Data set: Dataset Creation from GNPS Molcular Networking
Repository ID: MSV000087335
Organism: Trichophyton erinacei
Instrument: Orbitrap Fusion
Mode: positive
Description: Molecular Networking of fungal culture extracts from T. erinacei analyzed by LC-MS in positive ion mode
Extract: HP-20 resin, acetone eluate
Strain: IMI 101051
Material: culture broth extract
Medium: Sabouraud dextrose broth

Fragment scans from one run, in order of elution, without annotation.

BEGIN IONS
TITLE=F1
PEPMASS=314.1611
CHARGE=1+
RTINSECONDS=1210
167.0711 100
168.0531 13
168.9350 1
185.0561 17
186.0611 2
194.0621 2
195.0231 97
196.0450 17
196.9501 1
213.0541 19
214.0461 3
223.0941 44
224.1991 7
227.9980 1
246.0540 1
258.1451 8
268.9550 1
270.2621 2
271.1380 6
272.2780 1
285.1871 2
287.0190 4
288.0791 3
296.1400 100
297.1161 39
298.1351 5
END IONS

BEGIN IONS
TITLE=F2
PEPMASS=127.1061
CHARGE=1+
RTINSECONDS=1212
69.9841 12
70.9391 1
82.0321 42
84.0890 1
85.0950 2
99.0941 100
100.0741 3
109.0901 2
109.9371 1
END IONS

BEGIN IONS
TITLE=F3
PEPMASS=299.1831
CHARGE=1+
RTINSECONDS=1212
94.9760 2
105.0911 5
111.0381 4
119.1461 5
137.0271 4
149.1431 2
151.0851 8
152.9921 9
154.2030 2
165.0141 47
166.0061 2
181.2171 2
186.1210 2
186.9880 1
195.1001 19
196.0931 2
214.0250 2
215.1510 3
220.0160 1
221.1321 19
222.1570 3
229.1371 100
230.1651 35
231.2851 4
242.0231 2
243.0281 3
253.1761 2
254.0301 2
256.2451 2
257.1890 2
267.0031 2
268.0560 2
270.1140 8
271.1821 9
281.1271 11
284.0991 4
END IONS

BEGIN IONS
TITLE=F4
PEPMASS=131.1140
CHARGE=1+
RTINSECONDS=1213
73.9731 2
85.9770 7
91.1280 100
99.0110 3
100.1150 13
101.0190 4
103.0461 11
114.1490 4
115.0771 6
116.0330 18
END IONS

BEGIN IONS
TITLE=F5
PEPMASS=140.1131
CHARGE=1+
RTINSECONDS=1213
55.9351 4
70.0980 3
82.0690 1
84.0591 93
93.0540 3
94.0341 2
95.0900 7
96.0661 11
96.9940 11
98.0540 2
110.0801 7
111.0070 10
112.0331 18
120.9371 3
122.1341 100
123.1381 7
126.9801 2
END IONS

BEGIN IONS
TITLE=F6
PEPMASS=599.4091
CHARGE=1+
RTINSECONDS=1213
175.1321 40
233.1541 100
251.1371 14
278.9420 5
291.2381 70
309.2241 19
339.0610 5
349.2480 55
367.2551 38
368.2841 7
405.3260 12
407.2650 36
415.3361 6
423.3020 14
425.2891 33
426.4281 5
439.1610 4
441.3110 7
452.1071 7
465.2680 13
483.2551 9
485.2891 6
515.1850 5
523.3361 5
541.2800 39
553.0701 13
554.0610 12
555.3030 10
563.3171 5
569.6401 7
571.1511 10
572.4111 5
580.2950 19
581.3271 50
582.4150 24
589.2650 5
END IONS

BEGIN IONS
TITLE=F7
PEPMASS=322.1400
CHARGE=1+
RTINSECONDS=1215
209.1581 2
236.2251 1
237.0731 100
238.0410 13
251.1391 11
254.1010 70
255.0530 21
256.0460 2
266.0681 1
269.1060 1
304.1870 6
305.0690 1
END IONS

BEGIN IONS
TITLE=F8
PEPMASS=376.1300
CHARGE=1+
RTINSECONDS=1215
263.1750 6
264.1320 1
281.0680 1
290.1571 1
291.0980 100
292.1091 21
308.1201 10
309.0940 17
310.1131 3
348.1471 1
358.1651 6
359.0811 2
END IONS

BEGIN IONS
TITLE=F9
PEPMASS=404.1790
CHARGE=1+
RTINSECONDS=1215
227.0771 2
246.1110 2
247.0971 100
248.1030 27
259.0680 2
260.9501 2
273.0511 2
274.2321 4
275.1420 3
289.1320 2
290.0981 6
291.0321 8
302.0940 2
305.1421 4
317.0771 2
318.2150 2
319.2391 2
320.3040 2
321.3281 2
333.1301 6
334.0011 2
347.1560 2
348.1681 2
357.0970 3
358.2031 6
359.1490 10
360.1830 2
361.1311 4
362.2050 3
367.4241 2
375.2081 9
376.2021 11
377.1601 3
385.2341 11
386.2240 6
387.1701 2
END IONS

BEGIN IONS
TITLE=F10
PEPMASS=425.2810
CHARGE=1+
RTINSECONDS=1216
221.0071 3
225.0471 4
243.1741 4
245.2011 5
263.0231 5
264.0591 5
265.1611 7
267.1091 3
269.0051 3
279.0961 5
281.1481 4
283.1580 8
299.2141 7
301.1320 5
304.1190 3
309.2431 7
323.2410 6
337.3340 9
355.2021 4
362.1011 3
365.2900 5
367.2910 4
378.1271 18
379.3201 11
380.2610 12
381.1080 8
382.1731 4
383.2210 5
389.3521 16
395.2561 4
397.1871 15
398.1631 9
406.2770 21
407.2021 100
408.1951 40
409.2090 4
END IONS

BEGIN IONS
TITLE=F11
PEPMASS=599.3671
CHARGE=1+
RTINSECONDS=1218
175.1220 4
189.1471 7
191.1211 5
201.0510 4
203.1530 8
217.1770 6
219.1820 3
227.1830 3
231.2601 3
235.0991 3
247.2371 11
257.2010 3
261.2190 4
267.0721 3
269.1730 3
281.2771 5
323.0651 2
351.2631 8
365.2771 11
367.2010 3
379.1071 4
381.1920 3
393.4071 3
405.3080 23
411.4311 2
419.0590 5
423.3381 59
424.2951 9
425.1441 2
441.3921 34
442.3501 10
443.1701 3
511.2940 2
545.2860 3
581.3890 100
582.3240 18
END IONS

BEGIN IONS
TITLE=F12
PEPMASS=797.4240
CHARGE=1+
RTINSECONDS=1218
261.1200 4
269.2901 3
329.2080 3
339.0430 2
350.2080 2
365.1671 10
379.2450 3
383.3070 6
384.2491 2
393.1851 4
404.9641 5
405.7020 3
407.3990 2
412.2791 3
423.3340 93
424.3651 13
433.2860 3
441.3201 100
442.4391 14
443.3611 3
457.4330 2
459.4030 3
471.2350 2
528.0151 3
545.3740 2
577.8351 2
581.4301 37
582.3390 5
597.2630 4
599.3301 100
600.2761 23
601.1840 2
617.3650 5
618.0941 2
634.9711 3
698.1360 2
END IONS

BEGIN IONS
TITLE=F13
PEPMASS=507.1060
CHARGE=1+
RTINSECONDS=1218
168.9611 2
180.9130 1
185.1471 1
281.1681 2
299.0261 23
300.1130 1
329.0100 1
331.1221 100
332.1801 9
343.2040 1
349.0581 8
350.0831 1
390.9801 6
415.1291 13
427.1121 41
428.1181 5
445.1451 99
446.1180 14
463.1110 1
488.2721 2
489.1140 85
490.0970 9
490.8091 1
END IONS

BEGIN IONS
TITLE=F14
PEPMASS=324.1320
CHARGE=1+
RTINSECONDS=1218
238.1121 19
239.0781 3
256.0491 36
257.0710 5
306.1381 100
307.0811 22
END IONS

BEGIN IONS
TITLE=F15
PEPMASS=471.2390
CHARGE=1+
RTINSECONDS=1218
217.1191 4
229.1580 4
231.0540 4
239.0930 7
277.2050 3
293.1200 3
311.0670 7
326.9451 3
329.2870 9
339.0630 5
344.2841 3
345.2201 7
349.2941 7
357.2840 5
359.0981 5
375.1940 4
377.1221 6
385.4021 6
386.1341 4
388.2261 3
394.1900 3
395.1780 8
408.2791 7
415.0840 6
424.3631 8
425.1721 12
427.0890 6
428.2101 16
434.1740 7
435.2831 38
441.3201 4
442.2030 11
443.3581 13
452.3631 52
453.3051 100
454.4281 10
END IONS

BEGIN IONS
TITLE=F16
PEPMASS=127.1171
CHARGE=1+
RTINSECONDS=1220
70.0581 14
70.9990 1
82.0431 51
86.0511 4
99.1091 100
100.0940 5
109.1280 1
110.0820 2
END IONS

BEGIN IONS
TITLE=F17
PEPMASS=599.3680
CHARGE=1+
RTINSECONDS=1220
175.0761 39
192.9521 7
217.0821 9
231.1691 8
233.1400 100
234.0451 13
251.1810 9
291.1690 64
309.2831 18
349.1201 84
367.3201 40
407.2900 37
415.3860 6
423.4141 7
425.1821 26
426.0341 5
449.4690 6
465.2490 21
467.1710 6
483.1571 5
485.1430 6
500.2391 6
503.4041 7
518.3721 7
519.9711 10
523.2430 6
528.1570 7
541.4540 37
553.2460 6
555.5140 10
556.5301 5
571.0950 16
572.3221 10
580.2480 16
581.2720 36
582.3781 10
END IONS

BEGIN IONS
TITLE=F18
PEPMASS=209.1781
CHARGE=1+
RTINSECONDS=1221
103.0831 8
105.0621 11
107.1241 1
131.0661 100
132.0530 5
181.1150 10
182.0691 1
191.1441 13
192.1231 1
END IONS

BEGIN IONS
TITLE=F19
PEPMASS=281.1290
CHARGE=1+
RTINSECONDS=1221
167.0221 33
168.0871 52
169.0621 6
170.0870 4
185.0350 5
186.1811 8
195.0261 53
196.0731 100
197.0481 8
212.1041 8
213.1041 23
214.1041 16
215.1160 2
221.1311 4
222.0991 18
222.9901 1
224.0700 20
225.0671 53
226.0221 5
238.1680 2
239.1391 4
240.0410 1
262.1351 4
263.0941 38
264.0021 7
END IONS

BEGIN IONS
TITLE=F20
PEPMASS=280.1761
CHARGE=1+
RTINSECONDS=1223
167.0581 55
168.0601 6
169.1320 6
185.1371 9
186.0971 1
195.0511 100
196.0360 14
212.1101 16
213.0751 17
213.9930 3
221.0841 14
222.0851 2
224.1091 46
225.0651 7
238.0871 3
262.1371 28
263.0930 8
END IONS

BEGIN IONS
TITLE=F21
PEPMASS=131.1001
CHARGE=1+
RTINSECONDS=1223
91.1071 100
91.9210 3
100.0400 7
112.0601 13
115.0720 12
116.1111 23
END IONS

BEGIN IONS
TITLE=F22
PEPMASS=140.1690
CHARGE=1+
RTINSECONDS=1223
69.9390 1
70.9520 2
76.9900 2
81.1160 2
82.9761 5
96.0861 12
97.0171 6
98.0700 2
98.9970 3
104.9980 3
110.0681 16
112.0480 20
122.1051 100
122.9241 11
END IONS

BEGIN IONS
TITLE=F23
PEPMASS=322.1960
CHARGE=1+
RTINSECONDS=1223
209.1190 2
219.1791 3
223.1541 1
237.0820 100
238.0431 25
251.1251 37
252.0981 9
254.0981 63
255.0390 19
255.9291 2
267.0521 1
269.1330 3
295.1820 3
304.1790 8
305.1071 2
END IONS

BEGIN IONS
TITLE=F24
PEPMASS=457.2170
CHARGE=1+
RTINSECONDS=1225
198.1491 10
199.1221 2
214.1770 2
226.1420 1
254.0651 3
311.1301 2
322.1331 2
326.1820 2
328.1660 4
371.1041 9
372.1011 2
383.1490 12
384.1530 3
388.3191 1
389.1280 27
390.0981 4
401.1681 24
402.1870 4
438.4261 2
439.1690 100
440.1830 23
END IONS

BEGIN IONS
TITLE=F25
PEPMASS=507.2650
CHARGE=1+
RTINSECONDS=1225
182.1471 2
183.0961 2
196.2041 8
198.1491 18
199.0230 4
200.0721 2
212.1540 4
236.0871 6
254.0651 6
264.1320 2
266.2270 7
308.1620 4
309.1490 2
310.1530 11
311.0751 3
322.1831 5
371.1831 9
383.1450 10
384.1421 2
423.1871 2
437.2180 3
438.1841 6
439.2400 100
440.1161 13
451.1750 66
452.1190 17
453.2320 3
462.0321 2
463.2170 3
470.3501 2
471.3401 11
479.2121 12
480.1651 4
488.3711 7
489.3460 27
490.2621 4
END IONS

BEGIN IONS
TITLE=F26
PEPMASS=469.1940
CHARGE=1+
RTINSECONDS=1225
144.1541 6
158.1330 2
183.0651 2
196.1491 3
210.1041 7
212.1931 10
214.0170 2
254.0970 2
256.0810 3
268.1010 2
270.0800 2
272.1351 3
306.1660 1
308.1811 2
320.2220 2
322.1801 2
324.1781 2
326.1080 3
335.9151 2
338.1981 4
343.1640 2
355.1551 4
383.1670 6
395.1731 2
399.1821 4
400.2610 2
401.1521 25
402.0911 6
413.1641 22
414.1451 5
424.2501 4
433.1750 2
441.1480 2
451.1920 100
452.2001 36
453.2320 2
END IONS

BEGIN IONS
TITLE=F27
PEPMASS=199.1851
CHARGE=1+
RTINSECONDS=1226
68.0320 3
80.0271 1
86.0581 100
87.0960 3
94.1010 1
97.9200 2
110.0560 2
128.0261 2
131.0800 1
136.1210 59
137.1051 7
143.1021 16
153.1371 43
154.1230 22
155.1311 3
157.0121 4
170.1240 2
171.1551 25
172.1451 7
181.1880 19
182.0811 2
183.0500 2
END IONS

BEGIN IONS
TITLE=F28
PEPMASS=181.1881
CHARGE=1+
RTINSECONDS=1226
68.0050 4
70.0111 13
97.0470 1
98.0030 1
113.1111 14
114.0980 2
124.0610 2
125.0811 3
135.0941 1
136.0931 11
137.0181 2
153.1521 100
154.1341 11
162.9970 1
164.0980 1
165.0821 4
165.9810 2
176.1931 2
177.0061 1
END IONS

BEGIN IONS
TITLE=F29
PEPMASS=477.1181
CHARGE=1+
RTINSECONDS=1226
136.9930 3
181.0321 3
199.0500 2
202.9910 1
232.9840 3
251.0110 2
269.0020 18
270.0321 3
301.0991 100
302.0061 16
319.1131 2
319.9400 1
331.0021 5
361.0571 2
385.0880 4
397.0861 14
398.1100 3
415.0991 49
416.0651 7
433.0800 3
459.0571 48
460.0091 8
460.9731 2
END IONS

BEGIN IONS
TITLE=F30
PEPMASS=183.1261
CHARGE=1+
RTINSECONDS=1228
110.1370 1
127.1351 12
138.1451 100
139.1240 4
155.1530 98
156.1111 7
165.1160 1
166.0201 1
167.0841 1
END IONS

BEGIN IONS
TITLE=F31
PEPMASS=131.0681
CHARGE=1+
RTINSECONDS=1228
103.1021 100
114.0951 2
END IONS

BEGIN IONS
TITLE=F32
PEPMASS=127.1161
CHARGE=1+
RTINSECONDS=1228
70.0221 15
82.0911 40
83.1021 2
84.0181 1
85.9151 2
98.0911 7
99.0670 100
100.0061 4
110.0900 4
END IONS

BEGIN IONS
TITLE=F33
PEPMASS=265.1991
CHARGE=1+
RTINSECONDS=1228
135.0111 2
139.0880 2
153.1311 21
154.1300 2
167.0731 2
181.1141 1
195.1251 100
196.1190 13
207.9871 1
209.1831 9
210.0640 1
223.1671 38
224.1161 7
236.1541 1
237.1001 5
238.2611 2
247.1361 3
END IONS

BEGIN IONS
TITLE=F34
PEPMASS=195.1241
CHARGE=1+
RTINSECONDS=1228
89.0521 8
111.0151 3
125.1211 2
133.1451 10
135.1671 4
139.0051 16
150.9640 3
153.0881 100
154.0840 8
167.0790 5
177.0851 10
179.0910 5
END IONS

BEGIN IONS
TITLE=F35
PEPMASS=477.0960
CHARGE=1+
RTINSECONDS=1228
137.1201 1
155.0550 1
155.8200 1
180.9581 3
202.8881 1
233.2841 3
251.0480 3
269.0870 15
269.9290 3
301.0941 100
302.0991 14
319.1500 2
331.1381 1
361.1590 1
385.0570 5
397.1310 14
397.9971 2
398.9840 1
415.1211 40
416.0771 7
416.8260 1
433.1391 1
458.3971 1
459.0721 35
460.0781 6
END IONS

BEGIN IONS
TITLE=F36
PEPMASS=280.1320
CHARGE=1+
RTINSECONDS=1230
167.0241 20
168.0631 2
169.1061 2
185.0821 3
195.0421 48
195.9841 7
212.1291 100
213.1040 21
214.0451 2
221.0510 4
224.0601 15
225.0921 3
235.2340 1
238.0840 2
262.1251 19
263.1071 9
END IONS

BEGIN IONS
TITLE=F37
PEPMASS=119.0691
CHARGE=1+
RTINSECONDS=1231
78.9490 5
91.0221 100
93.0120 2
103.0250 2
END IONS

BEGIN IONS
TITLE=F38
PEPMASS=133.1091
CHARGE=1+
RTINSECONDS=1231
92.0500 23
93.0040 46
103.0211 13
106.1380 41
107.0070 12
114.9111 8
117.0491 100
118.0331 12
END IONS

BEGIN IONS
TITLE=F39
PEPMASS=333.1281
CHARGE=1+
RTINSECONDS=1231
118.0371 6
118.9070 2
134.1220 3
150.0040 7
151.0610 1
161.1561 16
162.0291 100
163.0101 6
173.9320 2
189.9070 1
190.9551 2
194.1131 3
202.1420 1
220.0860 4
277.1551 5
289.0340 2
290.0670 19
291.0630 10
292.1560 3
304.0301 2
318.0180 3
330.7021 4
END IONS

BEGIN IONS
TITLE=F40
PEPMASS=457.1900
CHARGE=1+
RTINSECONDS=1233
198.0921 9
199.1111 2
214.0941 1
226.0680 2
254.1391 4
310.1540 1
322.2030 3
328.1230 3
371.1310 8
372.2111 3
383.1570 12
384.1031 3
388.1251 2
389.1471 28
390.0720 5
401.1471 26
402.2301 5
412.2410 1
438.1991 2
439.1950 100
440.1711 27
441.1130 1
END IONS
